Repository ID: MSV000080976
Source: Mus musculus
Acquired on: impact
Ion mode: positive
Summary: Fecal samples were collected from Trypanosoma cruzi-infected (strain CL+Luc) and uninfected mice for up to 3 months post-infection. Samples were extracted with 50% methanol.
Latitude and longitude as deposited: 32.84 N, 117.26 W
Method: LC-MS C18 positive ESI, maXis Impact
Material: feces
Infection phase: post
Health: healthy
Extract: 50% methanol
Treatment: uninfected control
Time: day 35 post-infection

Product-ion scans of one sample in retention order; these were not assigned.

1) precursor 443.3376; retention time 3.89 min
Strong [> 20 %]: 72.0868 86.1024 120.0851 136.0806 159.0974 169.1389 171.1541 173.1329 183.1537 185.1680 197.1329 199.1486 201.1288 213.1622 229.1551 231.1760 299.1418 317.1526
Weak [≤ 20 %]: 110.0762 129.1077 131.0741 137.0636 143.0886 147.1171 164.0748 166.0886 169.1024 206.1242 211.1480 215.1448 245.1880 249.1646 297.1805 300.1496 318.1585 328.2246

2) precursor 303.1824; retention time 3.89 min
Strong [> 20 %]: 124.0804 180.1055
Weak [≤ 20 %]: 81.0760 84.0879 109.1064 110.0754 120.0865 121.0939 126.0966 130.0722 134.1021 138.0967 159.1228 162.0582 181.1074 187.1492 255.1140

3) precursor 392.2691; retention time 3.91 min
Strong [> 20 %]: 86.1019 159.0960 199.1842
Weak [≤ 20 %]: 72.0876 81.0766 87.1050 105.0735 109.1058 110.0760 119.0901 120.0860 121.1051 130.0692 132.0857 133.1071 144.0854 145.1050 147.1204 160.0977 166.0917 170.0635 180.1068 227.1815 245.0944 279.1751 281.0090

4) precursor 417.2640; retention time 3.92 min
Strong [> 20 %]: 72.0870 86.1023 132.1060 143.1224 159.0959 170.0635 180.1053 185.1699 188.0738 205.1002 259.1692 415.2670
Weak [≤ 20 %]: 100.0818 110.0756 120.0873 127.0913 130.0703 132.0846 136.0799 144.0860 144.1237 146.0653 158.1216 169.1387 171.1218 172.1231 185.1341 189.0784 213.1624 229.1596 245.1879 258.1602 294.1601 301.1598 318.1838 347.1718

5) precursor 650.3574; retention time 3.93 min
Strong [> 20 %]: 120.0847 247.1328 263.1437 360.2152 388.2106
Weak [≤ 20 %]: 86.1027 100.0807 116.0745 136.0796 143.1210 159.0923 159.1183 171.1193 173.0947 185.1311 185.1696 212.1043 213.1653 215.1446 229.1226 229.1572 241.1590 248.1358 250.1325 274.1429 275.1388 279.1339 314.1702 342.2022 361.2191 363.2121 370.2004 385.2110 389.2120 391.2083 535.2722

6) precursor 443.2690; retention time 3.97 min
Strong [> 20 %]: 107.0539 130.1277 206.1210 278.1801 281.0076 295.2055
Weak [≤ 20 %]: 86.1023 136.0795 149.0646 171.1548 173.1321 177.0165 185.1691 207.1251 213.1625 225.9878 235.0036 236.0098 243.9973 245.1895 277.1928 282.0117 283.0063 296.2050

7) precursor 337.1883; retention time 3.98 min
Strong [> 20 %]: 124.0801 136.0807 164.0746
Weak [≤ 20 %]: 165.0786 181.0971 182.0847 244.2313

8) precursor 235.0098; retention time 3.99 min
Strong [> 20 %]: 97.0172 125.0096 164.0197 177.0168 191.0304 193.9769 207.9916
Weak [≤ 20 %]: 59.0038 110.0744 127.9671 146.0408 151.0105 159.0034 165.0214 176.0062 178.0211 190.0242 192.0327 194.9823 207.0065 216.9924

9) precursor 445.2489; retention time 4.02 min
Strong [> 20 %]: 137.0641 250.1468 267.1737
Weak [≤ 20 %]: 72.0873 138.0686 179.0738 251.1510 268.1758

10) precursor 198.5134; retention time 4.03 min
Strong [> 20 %]: 164.0136 173.0017 177.0164 187.0007 193.9719

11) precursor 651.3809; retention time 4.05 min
Strong [> 20 %]: 229.1585 261.1627 264.1266 281.0075 282.1378 311.1786 339.1734 341.1884 359.1992 360.2033 369.1842 377.2097 387.1944 388.1963 405.2055 452.2564 482.2668 500.2778
Weak [≤ 20 %]: 116.0757 212.1321 230.1421 233.1688 265.1306 312.1821 340.1756 342.1925 370.1873 378.2135 395.2202 453.2561 483.2716 501.2819 518.2867 567.3192 568.3201 597.3290

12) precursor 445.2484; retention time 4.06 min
Strong [> 20 %]: 137.0642 250.1470 267.1738
Weak [≤ 20 %]: 72.0867 86.1012 107.0543 120.0860 130.1283 138.0687 147.1196 173.1313 179.0726 180.1043 183.1510 187.1514 206.1214 251.1516 253.1599 268.1784 281.0092 295.2065
